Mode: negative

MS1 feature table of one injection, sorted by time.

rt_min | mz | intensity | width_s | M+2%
17.67 | 656.863 | 4.1e1 | 7 | -
17.67 | 626.855 | 2.5e1 | 9 | -
17.67 | 948.186 | 1.3e1 | 8 | -
17.67 | 764.548 | 1.3e1 | 19 | -
17.69 | 691.519 | 3.5e1 | 7 | -
17.69 | 760.592 | 3.3e1 | 26 | -
17.69 | 129.971 | 3.1e1 | 9 | -
17.69 | 258.974 | 2.3e1 | 9 | -
17.69 | 919.691 | 1.4e1 | 10 | -
17.69 | 594.137 | 1.1e1 | 8 | -
17.70 | 157.004 | 3.2e1 | 7 | -
17.70 | 140.974 | 1.2e1 | 8 | -
17.72 | 926.188 | 2.2e1 | 6 | -
17.72 | 735.140 | 2.1e1 | 12 | -
17.72 | 947.185 | 1.5e1 | 7 | -
17.72 | 401.915 | 1.1e1 | 7 | -
17.74 | 604.854 | 3.5e1 | 6 | -
17.74 | 144.917 | 3.1e1 | 6 | -
17.74 | 292.983 | 2.8e1 | 9 | -
17.74 | 360.963 | 1.8e1 | 8 | -
17.74 | 259.803 | 1.7e1 | 10 | -
17.74 | 190.881 | 1.4e1 | 8 | -
17.89 | 599.593 | 3.9e1 | 6 | -
17.92 | 103.916 | 2.7e1 | 7 | -
17.94 | 217.852 | 4.0e1 | 7 | -
17.94 | 631.543 | 3.8e1 | 8 | -
17.96 | 249.800 | 3.6e1 | 19 | -
17.96 | 244.849 | 3.3e1 | 5 | -
17.96 | 320.746 | 3.3e1 | 15 | -
17.96 | 418.732 | 3.1e1 | 6 | -
17.97 | 403.696 | 3.9e1 | 17 | -
17.97 | 422.738 | 3.9e1 | 10 | -
17.97 | 188.881 | 3.7e1 | 26 | -
17.97 | 184.885 | 3.5e1 | 10 | -
17.97 | 501.593 | 3.0e1 | 11 | -
17.99 | 581.560 | 4.1e1 | 15 | -
17.99 | 355.704 | 4.1e1 | 15 | -
17.99 | 333.761 | 3.9e1 | 12 | -
17.99 | 407.691 | 3.7e1 | 7 | -
17.99 | 145.894 | 3.0e1 | 9 | -
17.99 | 233.813 | 2.6e1 | 9 | -
18.01 | 738.463 | 4.0e1 | 6 | -
18.01 | 783.433 | 3.8e1 | 9 | -
18.01 | 401.707 | 3.8e1 | 15 | -
18.01 | 547.571 | 3.7e1 | 8 | -
18.01 | 702.475 | 3.4e1 | 10 | -
18.01 | 475.658 | 3.3e1 | 7 | -
18.01 | 214.820 | 3.2e1 | 15 | -
18.01 | 842.369 | 3.2e1 | 9 | -
18.01 | 691.463 | 2.7e1 | 7 | -
18.03 | 436.654 | 4.0e1 | 7 | -
18.03 | 399.698 | 3.6e1 | 9 | -
18.03 | 246.853 | 3.6e1 | 6 | -
18.03 | 438.663 | 3.5e1 | 9 | -
18.03 | 582.541 | 3.5e1 | 9 | -
18.03 | 354.708 | 3.0e1 | 9 | -
18.03 | 166.887 | 3.0e1 | 19 | -
18.04 | 665.452 | 3.8e1 | 7 | -
18.04 | 787.429 | 3.4e1 | 11 | -
18.04 | 685.464 | 3.1e1 | 10 | -
18.06 | 555.598 | 3.2e1 | 9 | -
18.08 | 398.697 | 3.5e1 | 8 | -
18.08 | 189.880 | 3.2e1 | 12 | -
18.08 | 539.585 | 2.9e1 | 10 | -
18.08 | 247.804 | 2.6e1 | 11 | -
18.08 | 770.415 | 2.5e1 | 8 | -
18.08 | 537.573 | 2.4e1 | 8 | -
18.09 | 216.820 | 3.9e1 | 8 | -
18.09 | 186.883 | 2.9e1 | 8 | -
18.11 | 542.586 | 4.1e1 | 12 | -
18.11 | 246.850 | 4.0e1 | 10 | -
18.11 | 436.666 | 3.5e1 | 10 | -
18.11 | 368.717 | 3.1e1 | 19 | -
18.11 | 621.538 | 2.9e1 | 9 | -
18.11 | 145.891 | 2.7e1 | 13 | -
18.13 | 514.608 | 4.1e1 | 11 | -
18.13 | 501.598 | 3.3e1 | 10 | -
18.13 | 367.706 | 3.2e1 | 15 | -
18.13 | 582.548 | 3.2e1 | 8 | -
18.14 | 736.449 | 3.9e1 | 7 | -
18.14 | 698.487 | 3.8e1 | 12 | -
18.14 | 217.820 | 3.8e1 | 17 | -
18.14 | 392.814 | 3.5e1 | 19 | -
18.14 | 675.563 | 3.5e1 | 6 | -
18.14 | 394.815 | 3.3e1 | 7 | -
18.14 | 502.598 | 3.3e1 | 13 | -
18.14 | 864.377 | 3.2e1 | 9 | -
18.16 | 601.552 | 3.7e1 | 12 | -
18.16 | 166.885 | 3.1e1 | 16 | -
18.18 | 378.715 | 3.3e1 | 10 | -
18.18 | 551.577 | 3.3e1 | 4 | -
18.20 | 749.495 | 2.9e1 | 10 | -
18.20 | 544.581 | 2.7e1 | 9 | -
18.21 | 445.667 | 3.4e1 | 7 | -
18.21 | 785.407 | 2.4e1 | 10 | -
18.23 | 659.476 | 3.1e1 | 8 | -
18.23 | 419.686 | 2.5e1 | 9 | -
18.23 | 320.751 | 2.2e1 | 5 | -
18.25 | 682.481 | 2.4e1 | 8 | -
18.25 | 247.932 | 2.3e1 | 9 | -
18.25 | 274.787 | 1.7e1 | 23 | -
18.26 | 695.480 | 2.5e1 | 7 | -
18.26 | 524.577 | 2.4e1 | 14 | -
18.26 | 184.883 | 2.2e1 | 26 | -
18.26 | 540.659 | 2.0e1 | 6 | -
18.28 | 393.694 | 3.1e1 | 6 | -
18.28 | 503.601 | 2.7e1 | 7 | -
18.28 | 187.885 | 2.2e1 | 8 | -
18.28 | 355.713 | 2.0e1 | 7 | -
18.28 | 202.893 | 1.9e1 | 5 | -
18.28 | 214.822 | 1.9e1 | 6 | -
18.30 | 591.539 | 3.3e1 | 15 | -
18.30 | 758.472 | 2.3e1 | 8 | -
18.31 | 547.587 | 1.8e1 | 10 | -
18.33 | 507.602 | 3.2e1 | 9 | -
18.33 | 312.780 | 3.1e1 | 8 | -
18.33 | 142.889 | 2.2e1 | 17 | -
18.33 | 549.572 | 2.1e1 | 8 | -
18.35 | 454.659 | 2.7e1 | 11 | -
18.35 | 399.698 | 2.5e1 | 14 | -
18.35 | 381.704 | 2.0e1 | 17 | -
18.35 | 216.818 | 1.9e1 | 20 | -
18.37 | 143.894 | 2.7e1 | 17 | -
18.37 | 784.438 | 2.4e1 | 6 | -
18.37 | 419.677 | 2.2e1 | 10 | -
18.38 | 404.698 | 2.5e1 | 23 | -
18.38 | 218.822 | 2.4e1 | 13 | -
18.38 | 215.817 | 1.9e1 | 5 | -
18.38 | 667.598 | 1.6e1 | 9 | -
18.40 | 314.764 | 1.8e1 | 9 | -
18.42 | 668.560 | 2.8e1 | 8 | -
18.42 | 587.561 | 2.6e1 | 7 | -
18.42 | 400.691 | 2.0e1 | 12 | -
18.42 | 187.883 | 1.7e1 | 7 | -
18.43 | 442.674 | 3.2e1 | 6 | -
18.43 | 456.662 | 2.9e1 | 10 | -
18.43 | 188.882 | 2.6e1 | 16 | -
18.43 | 403.703 | 1.4e1 | 10 | -
18.45 | 502.604 | 2.4e1 | 8 | -
18.45 | 407.698 | 2.1e1 | 9 | -
18.45 | 531.681 | 2.0e1 | 13 | -
18.47 | 359.707 | 3.3e1 | 32 | -
18.47 | 440.661 | 2.5e1 | 7 | -
18.47 | 217.814 | 2.3e1 | 7 | -
18.47 | 288.778 | 1.4e1 | 8 | -
18.48 | 451.667 | 3.5e1 | 14 | -
18.48 | 357.706 | 3.3e1 | 11 | -
18.48 | 289.768 | 2.1e1 | 9 | -
18.50 | 394.818 | 3.1e1 | 11 | -
18.50 | 392.822 | 2.8e1 | 7 | -
18.50 | 507.587 | 2.2e1 | 8 | -
18.52 | 445.668 | 2.8e1 | 15 | -
18.52 | 403.697 | 2.1e1 | 15 | -
18.52 | 273.785 | 1.8e1 | 20 | -
18.52 | 317.750 | 1.4e1 | 8 | -
18.52 | 591.629 | 1.2e1 | 7 | -
18.54 | 430.659 | 1.8e1 | 10 | -
18.54 | 683.480 | 1.4e1 | 11 | -
18.55 | 246.931 | 4.1e1 | 8 | -
18.55 | 246.848 | 2.4e1 | 10 | -
18.55 | 682.590 | 1.7e1 | 9 | -
18.57 | 274.779 | 1.7e1 | 9 | -
18.57 | 751.540 | 1.5e1 | 10 | -
18.59 | 190.883 | 2.3e1 | 18 | -
18.59 | 538.694 | 2.2e1 | 9 | -
18.59 | 401.796 | 1.9e1 | 7 | -
18.60 | 247.930 | 3.0e1 | 29 | -
18.60 | 522.606 | 2.1e1 | 10 | -
18.60 | 440.668 | 1.7e1 | 9 | -
18.62 | 551.584 | 1.4e1 | 8 | -
18.62 | 342.836 | 1.4e1 | 9 | -
18.62 | 421.670 | 1.2e1 | 8 | -
18.64 | 504.595 | 2.7e1 | 12 | -
18.64 | 494.714 | 2.7e1 | 8 | -
18.64 | 439.666 | 2.6e1 | 24 | -
18.64 | 272.787 | 2.2e1 | 43 | -
18.64 | 202.887 | 1.9e1 | 32 | -
18.64 | 458.650 | 1.8e1 | 10 | -
18.64 | 560.603 | 1.7e1 | 12 | -
18.64 | 775.463 | 1.7e1 | 7 | -
18.65 | 452.671 | 3.0e1 | 5 | -
18.65 | 510.594 | 2.5e1 | 10 | -
18.65 | 244.851 | 2.2e1 | 13 | -
18.65 | 444.669 | 2.1e1 | 8 | -
18.65 | 406.686 | 1.8e1 | 5 | -
18.65 | 585.620 | 1.4e1 | 8 | -
18.65 | 214.822 | 1.3e1 | 16 | -
18.67 | 310.776 | 4.1e1 | 20 | -
18.67 | 240.862 | 3.2e1 | 6 | -
18.67 | 276.787 | 2.0e1 | 7 | -
18.67 | 650.500 | 1.6e1 | 8 | -
18.69 | 298.781 | 3.5e1 | 13 | -
18.69 | 188.879 | 1.9e1 | 17 | -
18.72 | 446.667 | 2.6e1 | 12 | -
18.72 | 242.854 | 2.3e1 | 9 | -
18.72 | 580.547 | 1.8e1 | 12 | -
18.72 | 753.445 | 1.3e1 | 8 | -
18.72 | 239.861 | 1.1e1 | 6 | -
18.74 | 246.851 | 2.4e1 | 13 | -
18.74 | 393.819 | 2.2e1 | 14 | -
